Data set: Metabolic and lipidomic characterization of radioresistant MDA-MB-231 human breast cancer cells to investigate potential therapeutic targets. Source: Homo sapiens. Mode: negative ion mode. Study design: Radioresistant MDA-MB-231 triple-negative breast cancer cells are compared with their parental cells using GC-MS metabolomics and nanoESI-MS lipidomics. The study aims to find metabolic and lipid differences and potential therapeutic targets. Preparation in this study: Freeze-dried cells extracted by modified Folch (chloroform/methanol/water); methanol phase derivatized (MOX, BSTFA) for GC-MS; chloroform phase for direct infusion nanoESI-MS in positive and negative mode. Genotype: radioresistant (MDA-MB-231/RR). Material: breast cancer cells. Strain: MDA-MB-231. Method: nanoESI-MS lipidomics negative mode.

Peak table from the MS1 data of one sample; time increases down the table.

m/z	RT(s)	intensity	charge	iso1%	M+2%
750.6	67	3.8e3	-	-	-
886.6	67	6.1e3	-	-	-
759.4	67	5.7e3	-	-	-
630.1	67	3.4e3	-	-	-
776.6	67	3.0e3	-	-	-
556.4	67	3.0e3	-	-	-
1038.8	67	2.6e3	-	-	-
578.1	67	6.1e3	-	-	-
833.3	67	3.9e3	-	-	-
639.9	67	3.8e3	-	-	-
581.1	67	3.6e3	-	-	-
719.6	67	3.5e3	-	-	-
510.1	67	3.4e3	-	-	-
861.6	67	3.3e3	-	-	-
1064.6	67	3.0e3	-	-	-
1039.8	67	2.8e3	-	-	-
567.2	67	5.5e3	-	-	-
757.7	67	3.7e3	-	-	-
509.0	67	6.1e3	-	-	-
587.8	67	5.2e3	-	-	-
609.4	68	6.2e3	-	-	-
863.7	68	4.5e3	-	-	-
550.2	68	4.1e3	-	-	-
581.3	68	4.0e3	-	-	-
557.7	68	3.9e3	-	-	-
540.1	68	3.7e3	-	-	-
534.0	68	3.5e3	-	-	-
590.5	68	2.8e3	-	-	-
601.0	68	2.7e3	-	-	-
810.4	68	4.2e3	1	41	-
634.9	68	2.9e3	-	-	-
580.2	68	4.4e3	-	-	-
592.6	68	2.9e3	-	-	-
591.7	68	2.8e3	-	-	-
1012.4	68	2.6e3	-	-	-
812.4	68	2.6e3	-	-	-
538.2	68	6.5e3	-	-	-
887.7	68	6.3e3	-	-	-
809.0	68	5.1e3	-	-	-
576.0	68	4.6e3	1	60	-
775.8	68	4.0e3	-	-	-
617.6	68	2.7e3	-	-	-
601.2	68	2.6e3	-	-	-
608.7	68	6.6e3	-	-	-
565.7	68	6.5e3	-	-	-
757.6	68	3.9e3	-	-	-
1067.4	68	3.6e3	-	-	-
533.6	68	3.1e3	-	-	-
760.8	68	5.3e3	-	-	-
512.1	68	2.7e3	-	-	-
567.1	68	5.7e3	-	-	-
609.6	68	5.2e3	-	-	-
819.4	68	4.5e3	1	46	-
533.2	68	3.4e3	-	-	-
806.3	68	3.2e3	-	-	-
633.9	68	3.2e3	-	-	-
722.5	68	3.0e3	-	-	-
818.7	68	3.0e3	-	-	-
761.4	69	5.8e3	-	-	-
579.2	69	3.5e3	-	-	-
748.6	69	5.9e3	-	-	-
557.0	69	5.6e3	-	-	-
588.7	69	3.8e3	-	-	-
617.9	69	3.5e3	1	53	-
548.1	69	2.8e3	-	-	-
1038.5	69	2.7e3	-	-	-
761.6	69	4.6e3	-	-	-
613.8	69	4.4e3	-	-	-
1038.5	69	3.1e3	-	-	-
606.3	69	4.7e3	-	-	-
590.1	69	4.7e3	-	-	-
805.6	69	4.4e3	-	-	-
809.3	69	4.3e3	-	-	-
615.1	69	3.6e3	-	-	-
747.0	69	2.7e3	-	-	-
610.6	69	7.1e3	-	-	-
749.6	69	4.0e3	-	-	-
580.5	69	3.9e3	-	-	-
790.7	69	3.3e3	-	-	-
589.0	69	4.9e3	-	-	-
774.6	69	3.5e3	-	-	-
1036.2	69	3.2e3	-	-	-
633.5	69	3.0e3	-	-	-
1038.2	69	2.7e3	-	-	-
783.3	69	2.6e3	-	-	-
820.4	69	2.6e3	-	-	-
593.8	69	6.2e3	-	-	-
559.9	69	5.0e3	-	-	-
805.3	69	3.7e3	-	-	-
1042.6	69	2.9e3	1	91	-
831.3	69	2.7e3	-	-	-
760.7	69	5.8e3	-	-	-
582.1	69	5.6e3	-	-	-
592.0	69	5.1e3	1	61	-
540.3	69	4.0e3	-	-	-
810.3	69	3.6e3	-	-	-
836.5	69	3.2e3	-	-	-
556.2	69	2.9e3	-	-	-
591.5	69	2.8e3	-	-	-
626.2	69	2.8e3	-	-	-
836.2	69	2.8e3	-	-	-
612.9	70	5.3e3	-	-	-
540.1	70	4.1e3	-	-	-
719.6	70	3.8e3	1	42	-
1040.5	70	3.6e3	-	-	-
773.6	70	3.1e3	-	-	-
747.6	70	6.7e3	-	-	-
615.9	70	6.5e3	-	-	-
819.5	70	4.9e3	-	-	-
590.5	70	3.5e3	-	-	-
510.4	70	3.1e3	-	-	-
613.0	70	6.1e3	-	-	-
509.0	70	5.7e3	-	-	-
538.5	70	4.4e3	1	56	-
834.3	70	3.8e3	-	-	-
721.6	70	3.6e3	-	-	-
863.4	70	3.4e3	1	70	-
831.5	70	3.4e3	-	-	-
1065.7	70	3.3e3	1	94	-
560.4	70	4.8e3	-	-	-
833.6	70	4.3e3	-	-	-
632.1	70	4.0e3	-	-	-
806.1	70	3.8e3	-	-	-
634.1	70	3.3e3	-	-	-
863.8	70	3.0e3	-	-	-
1087.3	70	3.0e3	-	-	-
626.3	70	2.9e3	-	-	-
837.5	70	2.8e3	-	-	-
1089.1	70	2.6e3	1	92	-
616.1	70	6.8e3	-	-	-
785.1	70	6.5e3	-	-	-
558.1	70	5.2e3	-	-	-
784.1	70	4.9e3	-	-	-
508.8	70	4.5e3	-	-	-
597.3	70	3.8e3	-	-	-
549.1	70	3.4e3	-	-	-
1062.3	70	3.1e3	-	-	-
804.8	70	2.8e3	-	-	-
618.5	70	2.7e3	-	-	-
534.3	70	4.5e3	-	-	-
1066.1	70	3.3e3	-	-	-
804.9	70	3.3e3	-	-	-
1063.9	70	3.1e3	-	-	-
1069.8	70	2.8e3	1	102	-
693.6	70	2.8e3	-	-	-
639.3	70	2.8e3	-	-	-
628.1	70	2.6e3	-	-	-
886.7	71	7.3e3	1	88	-
718.6	71	7.0e3	-	-	-
534.5	71	5.9e3	-	-	-
758.1	71	4.5e3	-	-	-
1067.4	71	4.3e3	1	67	-
600.1	71	3.6e3	-	-	-
833.7	71	3.6e3	-	-	-
791.4	71	2.9e3	-	-	-
693.7	71	2.8e3	-	-	-
745.6	71	2.7e3	-	-	-
838.4	71	2.6e3	-	-	-
558.6	71	6.9e3	-	-	-
596.6	71	6.4e3	-	-	-
592.1	71	6.1e3	-	-	-
538.2	71	5.5e3	-	-	-
595.2	71	5.5e3	-	-	-
1040.6	71	4.5e3	-	-	-
616.6	71	4.4e3	-	-	-
766.6	71	3.9e3	-	-	-
883.5	71	3.5e3	-	-	-
1068.2	71	3.4e3	1	84	-
1037.9	71	3.3e3	-	-	-
1086.7	71	2.9e3	-	-	-
577.8	71	5.7e3	-	-	-
632.7	71	4.6e3	-	-	-
810.1	71	3.8e3	1	81	-
626.3	71	3.4e3	-	-	-
746.7	71	3.1e3	-	-	-
1060.4	71	3.0e3	1	96	-
1046.4	71	2.9e3	-	-	-
1065.9	71	2.8e3	-	-	-
638.2	71	2.7e3	-	-	-
776.9	71	2.6e3	-	-	-
762.4	71	4.3e3	-	-	-
1066.6	71	4.0e3	1	90	-
721.6	71	3.3e3	-	-	-
1087.6	71	3.2e3	-	-	-
831.6	71	3.1e3	-	-	-
806.6	71	4.6e3	-	-	-
589.0	71	4.6e3	-	-	-
1066.7	71	4.4e3	1	83	-
834.7	71	3.9e3	-	-	-
567.7	71	3.9e3	-	-	-
630.9	71	3.9e3	-	-	-
632.3	71	3.8e3	-	-	-
579.1	71	3.6e3	-	-	-
811.6	71	3.4e3	-	-	-
861.6	71	3.4e3	1	60	-
804.7	71	3.2e3	-	-	-
1088.2	71	3.0e3	-	-	-
766.6	71	2.9e3	-	-	-
792.6	71	2.8e3	-	-	-
507.1	71	2.7e3	-	-	-
636.1	71	2.6e3	-	-	-
659.0	71	2.6e3	-	-	-
818.5	71	5.7e3	-	-	-
863.6	71	5.0e3	-	-	-
758.0	71	4.8e3	-	-	-
722.6	71	4.0e3	1	59	-
775.4	71	4.0e3	1	75	-
757.5	71	3.3e3	-	-	-
1012.6	71	3.2e3	-	-	-
1059.5	71	3.0e3	-	-	-
844.5	71	2.9e3	-	-	-
744.6	71	2.9e3	-	-	-
772.5	71	2.7e3	-	-	-
1061.5	71	2.7e3	-	-	-
1014.5	71	2.7e3	-	-	-
612.0	71	6.8e3	-	-	-
582.1	71	5.3e3	-	-	-
818.4	71	5.0e3	-	-	-
600.2	71	3.9e3	-	-	-
836.6	71	3.8e3	-	-	-
1063.4	71	3.3e3	1	96	-
764.6	71	3.3e3	1	71	-
1088.5	71	3.1e3	-	-	-
508.3	71	3.0e3	-	-	-
742.6	71	2.8e3	-	-	-
599.3	71	2.8e3	-	-	-
575.3	71	2.6e3	-	-	-
758.8	71	4.0e3	-	-	-
773.6	71	4.0e3	-	-	-
774.5	71	3.9e3	-	-	-
1041.6	71	3.8e3	-	-	-
508.7	71	3.5e3	-	-	-
618.1	71	3.5e3	1	65	-
1068.4	71	3.3e3	-	-	-
776.5	71	3.2e3	-	-	-
751.6	71	3.1e3	-	-	-
605.9	71	3.0e3	-	-	-
1037.0	71	2.6e3	-	-	-
616.0	72	7.3e3	-	-	-
596.1	72	5.3e3	-	-	-
790.4	72	5.2e3	-	-	-
551.1	72	4.0e3	-	-	-
1041.8	72	3.6e3	-	-	-
832.6	72	3.3e3	-	-	-
911.6	72	2.8e3	-	-	-
866.5	72	2.7e3	1	63	-
764.3	72	2.6e3	-	-	-
559.2	72	6.9e3	-	-	-
549.8	72	3.3e3	-	-	-
638.0	72	3.2e3	-	-	-
1014.7	72	3.2e3	-	-	-
1063.1	72	2.9e3	-	-	-
579.6	72	2.8e3	-	-	-
569.2	72	2.8e3	-	-	-
600.5	72	2.6e3	-	-	-
596.3	72	6.8e3	1	52	-
863.8	72	6.2e3	1	49	-
719.6	72	5.5e3	-	-	-
750.6	72	4.0e3	-	-	-
790.2	72	3.8e3	-	-	-
1039.2	72	3.0e3	-	-	-
820.5	72	2.9e3	-	-	-
1012.5	72	2.8e3	-	-	-
620.3	72	2.7e3	-	-	-
642.1	72	2.7e3	-	-	-
745.6	72	2.7e3	-	-	-
1061.5	72	2.6e3	-	-	-
595.2	72	6.3e3	-	-	-
835.5	72	5.4e3	-	-	-
762.1	72	4.0e3	-	-	-
883.7	72	3.6e3	1	63	-
888.8	72	3.0e3	1	83	-
864.5	72	2.9e3	1	67	-
540.4	72	2.8e3	-	-	-
1059.4	72	2.8e3	-	-	-
1109.4	72	2.7e3	-	-	-
812.6	72	2.6e3	1	68	-
587.9	72	6.1e3	-	-	-
810.4	72	3.8e3	-	-	-
1038.9	72	3.3e3	-	-	-
835.0	72	3.1e3	-	-	-
578.2	72	6.7e3	1	60	-
582.3	72	6.5e3	-	-	-
587.6	72	6.3e3	-	-	-
758.1	72	4.9e3	-	-	-
775.6	72	4.3e3	1	73	-
835.7	72	4.0e3	-	-	-
1066.3	72	4.0e3	1	92	-
622.1	72	3.3e3	-	-	-
766.5	72	3.3e3	1	72	-
833.1	72	3.1e3	-	-	-
637.1	72	3.0e3	-	-	-
644.3	72	3.0e3	-	-	-
716.6	72	2.7e3	-	-	-
744.6	72	2.6e3	-	-	-
623.2	72	2.6e3	-	-	-
836.4	72	4.3e3	1	60	-
1064.5	72	3.4e3	-	-	-
762.6	72	3.3e3	-	-	-
598.0	72	3.2e3	-	-	-
719.3	72	3.1e3	-	-	-
1062.6	72	3.0e3	-	-	-
1068.9	72	3.0e3	-	-	-
1069.0	72	2.9e3	-	-	-
1089.4	72	2.8e3	-	-	-
606.9	72	6.9e3	-	-	-
606.6	72	5.3e3	-	-	-
566.8	72	4.8e3	-	-	-
568.4	72	4.8e3	-	-	-
784.4	72	4.2e3	-	-	-
834.8	72	4.1e3	-	-	-
550.1	72	4.0e3	-	-	-
819.8	72	3.6e3	1	70	-
811.1	72	3.2e3	-	-	-
1086.5	72	3.1e3	-	-	-
605.1	72	2.9e3	-	-	-
576.8	72	2.8e3	-	-	-
626.5	72	2.7e3	-	-	-
511.0	73	5.2e3	-	-	-
550.1	73	4.4e3	-	-	-
836.6	73	2.8e3	-	-	-
567.2	73	5.6e3	-	-	-
632.7	73	4.0e3	-	-	-
588.1	73	6.0e3	-	-	-
538.6	73	5.2e3	-	-	-
556.6	73	5.2e3	-	-	-
642.2	73	3.4e3	-	-	-
568.1	73	5.7e3	-	-	-
632.7	73	3.5e3	-	-	-
605.0	73	2.9e3	-	-	-
641.2	73	2.9e3	-	-	-
609.4	73	6.6e3	-	-	-
759.4	73	5.0e3	-	-	-
540.1	73	4.2e3	-	-	-
762.7	73	3.0e3	-	-	-
1088.9	73	2.7e3	-	-	-
865.5	73	2.6e3	-	-	-
567.0	74	6.6e3	-	-	-
509.2	74	5.4e3	-	-	-
718.7	74	5.3e3	-	-	-
512.2	74	2.8e3	-	-	-
785.2	74	5.7e3	-	-	-
886.6	74	5.5e3	-	-	-
606.1	74	4.9e3	-	-	-
510.1	74	3.4e3	-	-	-
863.9	74	3.3e3	-	-	-
789.3	74	6.3e3	-	-	-
538.3	74	5.4e3	-	-	-
607.6	74	4.4e3	-	-	-
549.1	74	3.1e3	-	-	-
592.3	74	4.9e3	-	-	-
888.7	74	3.6e3	-	-	-
551.9	74	4.2e3	-	-	-
597.1	74	3.8e3	-	-	-
632.1	74	3.7e3	-	-	-
776.6	74	3.3e3	1	58	-
776.8	74	3.0e3	-	-	-
633.1	74	4.7e3	-	-	-
615.2	74	3.5e3	-	-	-
611.9	74	6.2e3	-	-	-
576.3	74	3.9e3	-	-	-
833.5	74	3.5e3	-	-	-
540.3	74	3.5e3	-	-	-
766.6	74	3.5e3	-	-	-
579.2	74	2.7e3	-	-	-
808.2	74	6.9e3	-	-	-
538.2	74	6.4e3	-	-	-
748.6	74	5.4e3	-	-	-
616.5	74	5.1e3	-	-	-
588.9	74	3.9e3	-	-	-
783.4	74	3.1e3	-	-	-
594.7	75	7.2e3	-	-	-
596.2	75	5.5e3	-	-	-
774.6	75	3.3e3	-	-	-
807.3	75	6.4e3	-	-	-
806.5	75	4.2e3	-	-	-
719.6	75	3.2e3	-	-	-
634.8	75	2.9e3	-	-	-
1075.6	75	2.7e3	-	-	-
608.6	75	6.0e3	-	-	-
560.0	75	5.5e3	-	-	-
818.5	75	5.3e3	-	-	-
721.6	75	3.5e3	-	-	-
636.1	75	2.8e3	-	-	-
888.6	75	2.8e3	1	59	-
511.7	75	2.7e3	-	-	-
549.1	75	3.5e3	-	-	-
640.4	75	2.7e3	-	-	-
607.8	75	5.5e3	-	-	-
550.3	75	3.6e3	-	-	-
581.4	75	3.1e3	-	-	-
557.0	75	5.9e3	-	-	-
784.9	75	3.4e3	-	-	-
834.4	75	3.1e3	-	-	-
533.9	75	2.7e3	-	-	-
816.4	75	2.6e3	-	-	-
568.3	75	5.7e3	-	-	-
557.4	75	3.8e3	-	-	-
567.1	75	6.1e3	-	-	-
718.6	75	6.1e3	-	-	-
